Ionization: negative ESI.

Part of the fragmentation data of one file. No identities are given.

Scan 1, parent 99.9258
strong (>30%): 99.926
medium (5-30%): 71.671
weak (<5%): 59.429 70.015

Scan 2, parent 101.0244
strong (>30%): 55.018 75.936

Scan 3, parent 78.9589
strong (>30%): 78.919
medium (5-30%): 78.959

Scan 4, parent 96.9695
strong (>30%): 78.959
medium (5-30%): 96.969

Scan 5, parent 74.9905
strong (>30%): 59.967 74.991
weak (<5%): 69.990

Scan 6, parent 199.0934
strong (>30%): 142.946 162.839 164.836
medium (5-30%): 78.959 98.957 114.951 125.873 126.951 154.947 170.941

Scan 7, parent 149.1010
strong (>30%): 59.013
medium (5-30%): 69.946
weak (<5%): 91.003 124.965

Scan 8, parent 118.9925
strong (>30%): 101.924
medium (5-30%): 65.014 92.025 101.930
weak (<5%): 50.044 51.078 74.953 89.925 91.030 93.009

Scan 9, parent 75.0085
strong (>30%): 75.008
medium (5-30%): 69.734
weak (<5%): 53.084 55.528 72.993

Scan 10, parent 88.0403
strong (>30%): 88.040
weak (<5%): 60.993 69.917

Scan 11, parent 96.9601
strong (>30%): 78.959 96.960

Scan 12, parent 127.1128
strong (>30%): 69.982 71.662

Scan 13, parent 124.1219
strong (>30%): 124.122
medium (5-30%): 52.504 56.099 57.607 68.088 70.117 70.247 80.635 82.435 96.960

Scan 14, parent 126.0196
strong (>30%): 82.030
medium (5-30%): 71.676 87.760 107.415

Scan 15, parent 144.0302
strong (>30%): 69.287
medium (5-30%): 50.266 56.641 56.885 57.387 59.679 100.096 127.945

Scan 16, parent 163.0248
strong (>30%): 70.015
medium (5-30%): 51.343 51.387 61.789 69.399 72.993 80.242 98.793 110.392 116.534

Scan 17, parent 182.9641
strong (>30%): 69.980 69.988 69.996 112.961
medium (5-30%): 66.916 74.968 87.876 94.928 105.854 119.160

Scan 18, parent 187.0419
strong (>30%): 115.021 187.042
weak (<5%): 71.013 87.925 116.072

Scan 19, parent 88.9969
strong (>30%): 52.172 70.520 83.213

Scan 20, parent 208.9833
strong (>30%): 78.959 89.024 96.970
medium (5-30%): 71.080 182.120

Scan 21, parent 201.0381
strong (>30%): 89.024
medium (5-30%): 144.943 164.836

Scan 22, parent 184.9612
strong (>30%): 66.009
medium (5-30%): 53.084 61.094 89.112 99.925 113.959

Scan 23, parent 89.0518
strong (>30%): 59.148 62.189 68.540 69.356 69.927 71.013 73.242

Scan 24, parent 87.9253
strong (>30%): 69.726 87.925
medium (5-30%): 56.794 62.541 63.184 69.988 72.631

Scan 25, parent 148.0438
strong (>30%): 70.149
medium (5-30%): 51.201 57.578 79.802 86.152 97.303 99.138 120.285

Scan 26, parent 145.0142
strong (>30%): 53.234 56.794 57.379 63.549 71.676 80.255 91.861 99.919 124.658

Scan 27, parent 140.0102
strong (>30%): 97.004
medium (5-30%): 71.664 77.389 83.541 94.486 104.867 114.299

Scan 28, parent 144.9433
strong (>30%): 58.432 71.674 78.032 99.926 113.904

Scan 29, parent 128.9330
strong (>30%): 71.090 84.943
medium (5-30%): 72.997 95.949 103.884 127.065

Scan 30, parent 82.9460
strong (>30%): 68.001 69.964 70.113
medium (5-30%): 51.303 60.157 65.357 80.383 82.946

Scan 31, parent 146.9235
strong (>30%): 52.198 61.988 64.272 66.246 69.834 70.106 71.671 81.837 87.925 110.403

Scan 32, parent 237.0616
strong (>30%): 69.197
medium (5-30%): 81.242 97.216 101.448 126.317

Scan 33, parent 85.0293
strong (>30%): 69.917 69.924 85.029
medium (5-30%): 54.077

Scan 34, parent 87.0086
strong (>30%): 69.967 87.009
medium (5-30%): 61.020 62.039 62.085 69.922 81.035

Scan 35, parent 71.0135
strong (>30%): 71.014
weak (<5%): 52.768 61.630 63.270 66.563 68.316

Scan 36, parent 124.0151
strong (>30%): 69.927 70.065 96.019 114.951

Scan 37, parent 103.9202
strong (>30%): 69.504 103.920
medium (5-30%): 53.378 54.452 57.666 72.873 86.990 88.121

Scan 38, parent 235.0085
strong (>30%): 167.021
medium (5-30%): 71.090 101.941 102.948 103.920 106.944 124.016 145.931 146.939
weak (<5%): 215.805

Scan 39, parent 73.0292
strong (>30%): 73.029
weak (<5%): 55.019 70.172 70.616

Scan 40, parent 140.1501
strong (>30%): 69.737 140.150
medium (5-30%): 65.410 78.834 86.945 111.806 115.958 119.240

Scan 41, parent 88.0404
strong (>30%): 70.317 88.040
medium (5-30%): 60.992 61.216

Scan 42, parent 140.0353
strong (>30%): 69.201 122.024

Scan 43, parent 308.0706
strong (>30%): 61.988

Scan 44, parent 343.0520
strong (>30%): 96.970
medium (5-30%): 78.959
weak (<5%): 69.193 70.219

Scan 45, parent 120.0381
strong (>30%): 76.048
medium (5-30%): 51.902 54.049 56.942 61.988 85.046 113.030

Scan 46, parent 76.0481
strong (>30%): 69.128 76.048
medium (5-30%): 58.037 69.723
weak (<5%): 53.545 55.666 63.745 71.383

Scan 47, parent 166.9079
strong (>30%): 69.009
medium (5-30%): 98.907 166.908
weak (<5%): 61.988 83.025

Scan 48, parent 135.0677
strong (>30%): 80.965 105.961
medium (5-30%): 79.957 120.044
weak (<5%): 65.014 69.009 98.023 127.921

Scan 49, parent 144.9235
strong (>30%): 100.934 118.041
medium (5-30%): 69.907 69.966 115.921
weak (<5%): 61.988 77.015

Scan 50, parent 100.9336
strong (>30%): 100.934
weak (<5%): 69.969 83.931

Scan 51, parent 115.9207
strong (>30%): 65.014 89.015 99.926 115.921
weak (<5%): 70.066 70.100 70.981 90.010

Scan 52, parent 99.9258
strong (>30%): 99.926
weak (<5%): 83.931

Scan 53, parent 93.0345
strong (>30%): 93.035
medium (5-30%): 74.991 76.987
weak (<5%): 65.039 69.912

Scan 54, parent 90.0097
strong (>30%): 90.010
weak (<5%): 59.036 66.011 85.882

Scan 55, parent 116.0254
strong (>30%): 89.015 99.926 116.026
medium (5-30%): 65.014

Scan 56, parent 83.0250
strong (>30%): 83.025
medium (5-30%): 68.001
weak (<5%): 69.739 69.757 69.912

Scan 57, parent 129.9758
strong (>30%): 61.988 65.014 89.015
medium (5-30%): 88.019
weak (<5%): 69.948 85.946 99.926 103.030

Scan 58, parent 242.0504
strong (>30%): 184.092 242.051
medium (5-30%): 133.826 167.065

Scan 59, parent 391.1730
strong (>30%): 184.092 206.073
medium (5-30%): 69.895 123.075 167.065 391.173
weak (<5%): 72.009 110.068 111.075

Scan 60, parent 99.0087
strong (>30%): 69.487
medium (5-30%): 78.722 81.953

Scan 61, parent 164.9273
strong (>30%): 69.719
medium (5-30%): 61.850 78.959

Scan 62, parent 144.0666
strong (>30%): 69.839 70.159 74.024 97.217
medium (5-30%): 52.301 53.145 55.704 61.613 65.024 71.595

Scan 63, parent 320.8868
strong (>30%): 69.927
medium (5-30%): 55.505 70.613 84.702 89.915 99.463

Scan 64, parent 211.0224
strong (>30%): 99.045
medium (5-30%): 61.707 71.670 74.015 82.566 116.176 120.928

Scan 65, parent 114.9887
strong (>30%): 102.989
medium (5-30%): 70.999 86.994

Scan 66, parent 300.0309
strong (>30%): 99.926
medium (5-30%): 201.994
weak (<5%): 51.939 51.958 83.931 100.128 139.994 152.954 155.989 211.921

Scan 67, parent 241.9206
strong (>30%): 125.873
medium (5-30%): 51.152 57.870 71.683 78.959 152.769 218.816

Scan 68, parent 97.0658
strong (>30%): 78.959
medium (5-30%): 97.066

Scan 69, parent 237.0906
strong (>30%): 169.103
medium (5-30%): 152.077 237.089

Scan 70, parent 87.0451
strong (>30%): 87.045
medium (5-30%): 69.034
weak (<5%): 72.980

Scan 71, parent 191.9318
strong (>30%): 191.932
weak (<5%): 61.988 80.917 143.028

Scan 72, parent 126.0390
strong (>30%): 70.200 70.247 126.039
medium (5-30%): 51.685 65.132 65.430 68.179 72.606 81.101 87.702

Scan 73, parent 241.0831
strong (>30%): 126.039 152.055
medium (5-30%): 70.023 241.083
weak (<5%): 109.049 112.017 125.036 127.059 145.041

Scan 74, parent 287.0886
strong (>30%): 242.086
medium (5-30%): 241.082
weak (<5%): 152.055

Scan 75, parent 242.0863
strong (>30%): 68.974
medium (5-30%): 185.220 224.859 228.847

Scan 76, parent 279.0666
strong (>30%): 71.091 126.039 177.814 245.920

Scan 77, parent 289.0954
strong (>30%): 69.899 243.089
medium (5-30%): 51.967 52.017 123.122 244.092

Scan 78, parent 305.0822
strong (>30%): 61.988 68.927
weak (<5%): 70.889 117.857 176.024 205.050 206.120 216.036 238.860 275.097

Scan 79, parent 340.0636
strong (>30%): 96.969
medium (5-30%): 78.939 78.958 94.088 112.084 122.082 150.087 212.943

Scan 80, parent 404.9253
strong (>30%): 69.635
medium (5-30%): 74.136 89.406 93.866 106.897 204.911

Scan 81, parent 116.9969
strong (>30%): 99.926
medium (5-30%): 69.984
weak (<5%): 69.979

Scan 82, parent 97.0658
strong (>30%): 78.959
medium (5-30%): 97.066

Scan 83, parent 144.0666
strong (>30%): 69.846
medium (5-30%): 63.304 72.958 107.849

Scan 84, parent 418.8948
strong (>30%): 69.271
medium (5-30%): 56.196 57.348 60.384 61.044 62.754 198.445

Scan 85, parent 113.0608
strong (>30%): 59.013 70.134 70.375 113.061
medium (5-30%): 50.737 51.812 62.557 79.350 95.758 110.674

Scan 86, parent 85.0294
strong (>30%): 69.915
medium (5-30%): 72.018 73.044 85.029

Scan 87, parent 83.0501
strong (>30%): 81.034 83.050
medium (5-30%): 68.001

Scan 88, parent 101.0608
strong (>30%): 101.061
medium (5-30%): 83.931

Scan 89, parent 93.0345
strong (>30%): 70.324 93.035
medium (5-30%): 65.039 77.616

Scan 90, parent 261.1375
strong (>30%): 69.748
medium (5-30%): 65.094 76.308 98.161 111.231

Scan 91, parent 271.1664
strong (>30%): 52.981 71.685 78.289 79.910 82.848 84.203 93.550 109.633 170.520 262.025

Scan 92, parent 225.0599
strong (>30%): 52.394 60.386 61.754 130.322 167.964 196.963

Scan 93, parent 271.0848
strong (>30%): 71.687 95.629

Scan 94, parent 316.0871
strong (>30%): 70.140
medium (5-30%): 52.646 58.074 138.034 166.840 195.475

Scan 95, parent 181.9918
strong (>30%): 181.992
medium (5-30%): 69.284

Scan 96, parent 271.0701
strong (>30%): 69.874 116.051 203.083
medium (5-30%): 50.292 53.793 57.607 225.064

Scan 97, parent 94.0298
strong (>30%): 50.665 66.034 71.670 73.409

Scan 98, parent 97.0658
strong (>30%): 78.959
medium (5-30%): 95.050
weak (<5%): 97.066

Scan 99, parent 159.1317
strong (>30%): 70.321
medium (5-30%): 60.544 114.655 115.076 134.194 143.173 149.539

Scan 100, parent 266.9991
strong (>30%): 114.952
weak (<5%): 96.941

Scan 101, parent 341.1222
strong (>30%): 115.076 159.066
medium (5-30%): 181.048 341.122

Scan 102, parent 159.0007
strong (>30%): 69.260
medium (5-30%): 51.386 61.507 68.704 78.087 87.393

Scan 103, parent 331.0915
strong (>30%): 145.062 263.104
weak (<5%): 63.827 71.686

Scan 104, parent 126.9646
strong (>30%): 126.965
medium (5-30%): 69.725 69.732 69.985 70.160

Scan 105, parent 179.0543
strong (>30%): 90.998 134.988 135.065
medium (5-30%): 65.039 90.878 104.077 126.124 134.875 160.126 179.055

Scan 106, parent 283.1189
strong (>30%): 69.880
medium (5-30%): 59.013 95.968 266.054

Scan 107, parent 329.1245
strong (>30%): 69.797
medium (5-30%): 62.402 73.223 87.038 89.966

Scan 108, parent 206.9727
strong (>30%): 118.993 162.983
medium (5-30%): 69.926 75.003 206.973
weak (<5%): 87.925 90.122 94.993 115.896 147.188

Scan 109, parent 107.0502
strong (>30%): 107.050
medium (5-30%): 69.819 69.829
weak (<5%): 51.417 59.561 75.849 87.797 97.217 98.921

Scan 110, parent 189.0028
strong (>30%): 107.050
medium (5-30%): 81.953 109.056 143.865 189.002
weak (<5%): 82.961

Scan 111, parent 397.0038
strong (>30%): 107.050 187.007
medium (5-30%): 79.957 275.813 343.719

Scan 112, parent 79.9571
strong (>30%): 79.957
medium (5-30%): 69.795 69.808
weak (<5%): 50.119 50.661 51.523 53.162 59.145 67.242 69.506

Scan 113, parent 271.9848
strong (>30%): 107.050 187.007
medium (5-30%): 79.957 141.886 170.889
weak (<5%): 69.930 80.965 185.875

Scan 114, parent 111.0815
strong (>30%): 69.876
medium (5-30%): 58.179 64.555 81.850 87.258 109.066 111.081

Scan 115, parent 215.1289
strong (>30%): 125.873 215.129
medium (5-30%): 71.050 122.894 157.863 197.120
weak (<5%): 142.994

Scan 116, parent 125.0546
strong (>30%): 69.362
medium (5-30%): 94.037 95.045 96.052

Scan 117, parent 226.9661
strong (>30%): 114.989 130.984 158.979
medium (5-30%): 86.994 102.989 132.981 160.976
weak (<5%): 70.999 131.985 146.961

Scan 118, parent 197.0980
strong (>30%): 96.087 96.962 112.956 140.951 160.842 162.839
medium (5-30%): 61.988 141.950 152.076 197.099
